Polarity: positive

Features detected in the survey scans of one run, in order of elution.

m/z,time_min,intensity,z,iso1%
631.571,16.02,2.9e1,-,-
553.536,16.02,2.9e1,-,-
704.688,16.02,2.9e1,-,-
675.640,16.02,2.7e1,-,-
604.560,16.03,5.9e1,-,-
937.574,16.03,5.5e1,-,-
596.589,16.03,5.2e1,-,-
615.403,16.03,4.8e1,-,-
521.468,16.03,2.0e1,-,-
401.282,16.03,2.0e1,-,-
451.278,16.03,1.8e1,-,-
657.595,16.04,3.2e1,-,-
435.277,16.04,2.8e1,-,-
670.604,16.04,2.8e1,-,-
734.744,16.04,1.6e1,-,-
250.174,16.05,8.2e1,-,-
552.542,16.05,6.6e1,-,-
228.197,16.05,5.8e1,-,-
616.402,16.05,3.6e1,-,-
932.632,16.05,2.5e1,-,-
523.496,16.05,2.5e1,-,-
181.124,16.05,2.4e1,-,-
144.981,16.06,7.6e1,-,-
184.987,16.06,5.7e1,-,-
603.555,16.06,3.2e1,-,-
182.190,16.06,2.9e1,-,-
391.276,16.06,2.6e1,-,-
471.237,16.06,2.1e1,-,-
626.558,16.06,1.9e1,-,-
678.678,16.07,3.0e1,-,-
284.186,16.07,2.5e1,-,-
663.649,16.07,2.4e1,-,-
111.518,16.08,4.1e1,-,-
665.655,16.08,3.1e1,-,-
511.498,16.08,2.4e1,-,-
606.582,16.08,7.6e1,-,-
610.596,16.08,5.5e1,-,-
524.507,16.08,5.4e1,1,49
540.532,16.08,4.9e1,-,-
413.262,16.08,2.9e1,-,-
222.147,16.09,8.6e1,-,-
594.590,16.09,7.3e1,-,-
200.163,16.09,6.1e1,-,-
632.601,16.09,5.9e1,-,-
275.271,16.09,4.8e1,-,-
534.498,16.09,3.4e1,-,-
901.536,16.10,8.3e1,-,-
550.521,16.10,5.4e1,-,-
902.551,16.10,4.4e1,-,-
674.632,16.10,3.4e1,-,-
508.465,16.10,3.2e1,-,-
627.544,16.10,1.9e1,-,-
605.566,16.11,4.9e1,-,-
664.656,16.11,4.5e1,-,-
146.981,16.11,4.1e1,-,-
647.620,16.11,3.9e1,-,-
577.542,16.11,3.7e1,-,-
526.522,16.11,3.6e1,-,-
514.525,16.11,2.3e1,-,-
622.606,16.12,7.0e1,-,-
566.560,16.12,6.3e1,-,-
568.565,16.12,5.8e1,-,-
143.958,16.12,5.0e1,-,-
146.979,16.12,3.6e1,-,-
716.688,16.12,1.7e1,-,-
592.564,16.13,7.0e1,-,-
588.527,16.13,4.7e1,-,-
666.672,16.13,4.3e1,-,-
609.605,16.13,3.9e1,-,-
512.516,16.13,2.7e1,-,-
401.292,16.13,2.4e1,-,-
555.561,16.13,2.3e1,-,-
527.519,16.13,2.0e1,-,-
679.666,16.13,2.0e1,-,-
547.495,16.13,1.9e1,-,-
564.540,16.13,6.7e1,-,-
620.594,16.13,6.5e1,-,-
660.633,16.13,5.2e1,-,-
630.576,16.13,5.1e1,-,-
623.618,16.13,3.8e1,-,-
649.619,16.13,3.4e1,-,-
636.628,16.14,6.4e1,-,-
537.511,16.14,2.8e1,-,-
572.508,16.14,2.8e1,-,-
542.550,16.14,2.7e1,-,-
441.330,16.14,2.1e1,-,-
610.607,16.15,5.3e1,-,-
652.648,16.15,5.1e1,-,-
554.557,16.15,4.9e1,-,-
595.585,16.15,4.0e1,-,-
510.496,16.15,3.6e1,-,-
678.663,16.15,3.6e1,-,-
560.504,16.15,3.3e1,-,-
661.618,16.15,3.2e1,-,-
569.576,16.15,2.9e1,-,-
556.452,16.15,1.8e1,-,-
533.480,16.15,1.8e1,-,-
580.574,16.16,6.9e1,-,-
618.581,16.16,6.6e1,1,61
596.586,16.16,5.5e1,-,-
644.605,16.16,4.7e1,-,-
548.508,16.16,4.3e1,-,-
676.652,16.16,4.2e1,-,-
718.705,16.16,3.0e1,-,-
112.084,16.16,1.9e1,-,-
538.522,16.17,5.7e1,1,54
662.629,16.17,4.8e1,-,-
579.565,16.17,3.9e1,-,-
498.494,16.17,3.1e1,-,-
484.370,16.17,2.1e1,-,-
590.553,16.18,5.9e1,-,-
536.504,16.18,4.6e1,-,-
638.651,16.18,4.2e1,-,-
182.191,16.18,3.5e1,-,-
704.687,16.18,3.4e1,-,-
111.520,16.18,3.3e1,-,-
601.418,16.18,2.8e1,-,-
380.325,16.18,2.4e1,-,-
634.619,16.19,6.1e1,-,-
616.561,16.19,5.9e1,-,-
508.475,16.19,3.3e1,-,-
573.507,16.19,2.4e1,-,-
471.242,16.19,2.1e1,-,-
646.607,16.19,5.6e1,-,-
589.526,16.19,3.9e1,-,-
565.531,16.19,3.6e1,-,-
598.526,16.19,2.1e1,-,-
927.242,16.19,2.0e1,-,-
706.695,16.20,3.3e1,-,-
144.980,16.21,6.9e1,-,-
604.566,16.21,6.0e1,-,-
576.545,16.21,5.0e1,-,-
631.580,16.21,4.1e1,-,-
574.512,16.21,4.0e1,-,-
684.626,16.21,3.0e1,-,-
339.346,16.21,2.9e1,-,-
626.650,16.21,2.3e1,-,-
445.304,16.21,2.3e1,-,-
541.531,16.21,1.9e1,-,-
715.195,16.21,1.6e1,-,-
671.623,16.22,5.4e1,-,-
616.573,16.22,5.3e1,-,-
675.623,16.22,3.6e1,-,-
699.615,16.22,2.4e1,-,-
698.641,16.22,2.3e1,-,-
268.226,16.23,8.4e1,-,-
672.640,16.23,4.9e1,-,-
607.586,16.23,4.6e1,-,-
228.195,16.23,4.6e1,-,-
599.397,16.23,4.4e1,-,-
254.248,16.23,3.4e1,-,-
700.654,16.23,3.3e1,-,-
546.489,16.23,2.6e1,-,-
136.023,16.23,2.4e1,-,-
494.455,16.23,2.4e1,-,-
927.219,16.23,2.3e1,-,-
354.368,16.23,2.2e1,-,-
250.179,16.24,5.2e1,-,-
603.564,16.24,2.7e1,-,-
524.507,16.24,4.0e1,-,-
617.567,16.24,3.8e1,-,-
565.541,16.24,3.2e1,-,-
601.528,16.24,3.1e1,-,-
594.586,16.25,7.6e1,1,59
582.584,16.25,5.8e1,-,-
678.676,16.25,4.7e1,-,-
567.560,16.25,4.3e1,-,-
609.595,16.25,3.8e1,-,-
551.516,16.25,3.4e1,-,-
639.652,16.25,2.5e1,-,-
571.459,16.25,2.4e1,-,-
612.646,16.25,1.7e1,-,-
549.506,16.26,3.1e1,-,-
445.310,16.26,2.2e1,-,-
554.555,16.27,5.7e1,-,-
660.635,16.27,4.4e1,-,-
611.609,16.27,2.6e1,-,-
525.512,16.27,2.6e1,-,-
728.654,16.27,2.4e1,-,-
556.427,16.27,1.7e1,-,-
570.601,16.27,1.6e1,-,-
522.476,16.28,4.3e1,-,-
642.581,16.28,3.6e1,-,-
696.628,16.28,2.5e1,-,-
112.088,16.28,1.6e1,-,-
592.576,16.29,7.5e1,-,-
635.610,16.29,5.3e1,-,-
591.557,16.29,3.8e1,-,-
139.985,16.29,3.6e1,-,-
628.559,16.29,3.5e1,-,-
103.956,16.29,2.8e1,-,-
630.190,16.30,7.5e1,-,-
624.624,16.30,5.1e1,-,-
658.608,16.30,4.7e1,-,-
579.558,16.30,4.7e1,-,-
534.494,16.30,3.6e1,-,-
480.427,16.30,2.8e1,-,-
586.514,16.30,2.6e1,-,-
385.298,16.30,2.2e1,-,-
380.328,16.30,2.1e1,-,-
496.483,16.30,2.0e1,-,-
665.417,16.30,1.6e1,-,-
609.611,16.30,4.2e1,-,-
560.506,16.30,3.1e1,-,-
434.317,16.30,2.0e1,-,-
513.513,16.30,1.9e1,-,-
610.507,16.30,1.6e1,-,-
566.555,16.31,7.1e1,-,-
582.589,16.31,6.0e1,-,-
620.601,16.31,6.0e1,-,-
621.595,16.31,5.9e1,-,-
581.567,16.31,4.7e1,-,-
143.960,16.31,3.0e1,-,-
680.682,16.31,2.9e1,-,-
742.680,16.31,2.1e1,-,-
540.536,16.32,4.0e1,-,-
528.408,16.32,3.4e1,-,-
651.654,16.32,3.1e1,-,-
736.688,16.32,1.8e1,-,-
618.575,16.33,5.8e1,-,-
576.541,16.33,5.4e1,-,-
672.617,16.33,4.6e1,-,-
565.539,16.33,4.3e1,-,-
548.498,16.33,4.2e1,-,-
538.531,16.33,4.2e1,-,-
645.592,16.33,4.1e1,-,-
626.540,16.33,3.2e1,-,-
401.289,16.33,3.0e1,-,-
551.534,16.33,2.8e1,-,-
663.452,16.33,2.4e1,-,-
533.367,16.33,1.5e1,-,-
647.604,16.34,4.1e1,-,-
617.572,16.34,3.9e1,-,-
720.710,16.34,2.3e1,-,-
505.425,16.34,2.2e1,-,-
604.568,16.35,6.8e1,-,-
552.539,16.35,6.4e1,-,-
607.579,16.35,5.6e1,-,-
610.610,16.35,5.2e1,-,-
609.586,16.35,5.1e1,-,-
589.526,16.35,3.6e1,-,-
653.642,16.35,2.4e1,-,-
556.457,16.35,2.0e1,-,-
608.599,16.35,8.0e1,-,-
636.620,16.35,6.7e1,-,-
624.623,16.35,5.1e1,-,-
524.508,16.35,3.9e1,-,-
561.500,16.35,2.9e1,-,-
713.603,16.35,1.6e1,-,-
754.688,16.35,1.6e1,-,-
606.278,16.36,5.4e1,-,-
595.586,16.36,4.9e1,-,-
662.653,16.36,4.5e1,-,-
574.517,16.36,4.3e1,-,-
522.489,16.36,3.3e1,-,-
466.432,16.36,1.6e1,-,-
596.599,16.37,6.3e1,-,-
591.549,16.37,3.8e1,-,-
579.545,16.37,3.6e1,-,-
539.518,16.37,2.9e1,-,-
103.960,16.37,2.6e1,-,-
612.631,16.37,2.4e1,-,-
140.998,16.37,2.2e1,-,-
550.524,16.38,5.6e1,-,-
589.536,16.38,3.8e1,-,-
670.598,16.38,3.3e1,-,-
594.578,16.39,6.9e1,-,-
565.529,16.39,4.1e1,-,-
668.632,16.39,3.7e1,-,-
508.469,16.39,3.3e1,-,-
143.964,16.39,3.2e1,-,-
555.556,16.39,2.5e1,-,-
112.085,16.39,2.0e1,-,-
580.567,16.40,7.1e1,-,-
646.610,16.40,6.1e1,-,-
623.605,16.40,4.5e1,-,-
651.644,16.40,3.5e1,-,-
675.646,16.40,2.6e1,-,-
643.583,16.40,2.4e1,-,-
243.883,16.40,2.4e1,-,-
611.514,16.40,2.0e1,-,-
570.566,16.41,2.9e1,-,-
533.461,16.41,2.4e1,-,-
554.555,16.41,4.9e1,-,-
616.563,16.41,4.5e1,-,-
638.643,16.41,4.4e1,-,-
690.658,16.41,4.3e1,-,-
603.556,16.41,3.9e1,-,-
686.636,16.41,3.6e1,-,-
704.691,16.41,3.1e1,-,-
684.621,16.41,2.9e1,-,-
881.606,16.41,2.8e1,-,-
577.539,16.42,4.8e1,-,-
649.622,16.42,4.6e1,-,-
536.510,16.42,3.7e1,-,-
701.637,16.42,3.1e1,-,-
876.654,16.42,3.0e1,-,-
599.518,16.42,2.3e1,-,-
620.588,16.43,6.0e1,-,-
621.594,16.43,4.8e1,-,-
603.542,16.43,3.5e1,-,-
642.582,16.43,3.5e1,-,-
698.621,16.43,2.6e1,-,-
556.561,16.43,2.4e1,-,-
438.376,16.43,1.8e1,-,-
605.562,16.44,4.3e1,-,-
837.586,16.44,3.6e1,-,-
706.689,16.44,3.4e1,-,-
669.594,16.44,2.7e1,-,-
747.579,16.44,1.6e1,-,-
664.645,16.45,5.0e1,-,-
615.550,16.45,3.4e1,-,-
496.463,16.45,2.6e1,-,-
103.955,16.45,2.5e1,-,-
498.504,16.45,1.9e1,-,-
662.633,16.46,5.5e1,-,-
656.608,16.46,4.0e1,-,-
645.592,16.46,3.3e1,-,-
424.368,16.46,2.8e1,-,-
441.342,16.46,2.5e1,-,-
485.366,16.46,2.2e1,-,-
728.690,16.46,2.0e1,-,-
650.634,16.46,5.6e1,-,-
618.583,16.46,5.5e1,-,-
633.587,16.46,4.7e1,-,-
146.981,16.46,4.6e1,-,-
401.285,16.46,3.2e1,-,-
523.493,16.46,2.5e1,-,-
494.462,16.46,2.5e1,-,-
927.240,16.46,1.8e1,-,-
598.623,16.46,1.8e1,-,-
338.340,16.47,8.3e1,-,-
594.590,16.47,8.0e1,-,-
606.579,16.47,7.5e1,-,-
564.542,16.47,6.7e1,-,-
591.559,16.47,4.2e1,-,-
617.548,16.47,4.1e1,-,-
678.671,16.47,3.8e1,-,-
659.609,16.47,3.3e1,-,-
522.484,16.47,3.2e1,-,-
746.595,16.47,3.1e1,-,-
788.588,16.48,5.0e1,-,-
640.604,16.48,4.2e1,-,-
692.669,16.48,3.8e1,-,-
631.576,16.48,3.8e1,-,-
649.635,16.48,3.7e1,-,-
702.667,16.48,3.6e1,-,-
673.618,16.48,3.5e1,-,-
217.108,16.48,2.1e1,-,-
610.605,16.49,6.8e1,-,-
648.617,16.49,6.3e1,-,-
624.610,16.49,5.0e1,-,-
565.536,16.49,3.8e1,-,-
522.496,16.49,3.2e1,-,-
720.689,16.49,2.4e1,-,-
735.416,16.49,2.3e1,-,-
571.471,16.49,2.1e1,-,-
666.654,16.50,4.7e1,-,-
745.589,16.50,3.4e1,-,-
313.235,16.50,3.3e1,-,-
643.580,16.50,3.1e1,-,-
143.961,16.50,2.0e1,-,-
750.506,16.50,2.0e1,-,-
384.336,16.50,1.7e1,-,-
632.596,16.51,6.1e1,-,-
609.601,16.51,4.8e1,-,-
749.523,16.51,4.8e1,-,-
540.537,16.51,4.8e1,-,-
652.641,16.51,4.3e1,-,-
581.577,16.51,3.6e1,-,-
651.630,16.51,3.2e1,-,-
665.649,16.51,3.2e1,-,-
927.217,16.51,2.0e1,-,-
407.333,16.51,2.0e1,-,-
705.685,16.51,1.9e1,-,-
744.574,16.52,6.8e1,-,-
610.618,16.52,5.6e1,-,-
661.615,16.52,4.1e1,-,-
413.269,16.52,3.0e1,-,-
532.484,16.52,2.4e1,-,-
647.611,16.52,5.0e1,-,-
689.653,16.52,3.4e1,-,-
519.445,16.52,2.4e1,-,-
438.368,16.52,1.9e1,-,-
608.602,16.53,6.1e1,-,-
550.517,16.53,5.9e1,-,-
538.525,16.53,5.4e1,-,-
630.577,16.53,5.1e1,-,-
635.601,16.53,4.5e1,-,-
617.570,16.53,3.1e1,-,-
706.509,16.53,2.8e1,-,-
512.511,16.53,2.5e1,-,-
573.505,16.53,2.5e1,-,-
468.376,16.53,1.7e1,-,-
595.579,16.54,5.4e1,-,-
658.610,16.54,4.4e1,-,-
628.555,16.54,4.2e1,-,-
702.544,16.54,2.7e1,-,-
598.514,16.54,2.6e1,-,-
683.584,16.54,2.6e1,-,-
